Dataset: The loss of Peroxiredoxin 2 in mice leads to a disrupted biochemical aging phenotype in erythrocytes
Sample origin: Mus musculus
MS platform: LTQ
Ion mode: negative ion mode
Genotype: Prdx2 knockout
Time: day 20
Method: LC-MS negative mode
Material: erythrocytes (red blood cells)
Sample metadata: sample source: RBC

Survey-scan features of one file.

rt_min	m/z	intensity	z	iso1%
4.72	541.9	2.6e3	-	-
4.72	375.0	2.4e3	-	-
4.72	258.9	2.3e3	-	-
4.72	446.8	2.0e3	-	-
4.72	434.4	2.0e3	-	-
4.72	575.6	1.7e3	-	-
4.72	593.5	1.5e3	-	-
4.72	338.1	1.4e3	-	-
4.72	643.2	1.3e3	-	-
4.72	655.0	1.3e3	-	-
4.72	385.1	2.5e3	-	-
4.72	622.2	2.0e3	-	-
4.72	501.6	1.8e3	-	-
4.72	335.8	1.7e3	-	-
4.72	628.6	1.6e3	-	-
4.72	540.2	1.5e3	-	-
4.72	668.6	1.4e3	-	-
4.73	326.6	3.3e3	-	-
4.73	329.9	2.7e3	-	-
4.73	502.5	2.3e3	-	-
4.73	340.5	2.2e3	-	-
4.73	481.3	1.9e3	-	-
4.73	428.5	1.8e3	-	-
4.73	373.9	1.6e3	-	-
4.73	544.6	1.5e3	-	-
4.73	592.8	1.5e3	-	-
4.73	506.2	1.5e3	-	-
4.73	380.4	1.4e3	-	-
4.74	454.5	2.5e3	-	-
4.74	591.9	2.4e3	-	-
4.74	468.7	2.3e3	-	-
4.74	234.1	2.1e3	-	-
4.74	409.0	2.0e3	-	-
4.74	543.1	2.0e3	-	-
4.74	391.9	2.0e3	-	-
4.74	480.1	1.7e3	-	-
4.74	508.5	1.4e3	-	-
4.75	446.4	2.2e3	-	-
4.75	546.4	1.9e3	-	-
4.75	472.6	1.8e3	-	-
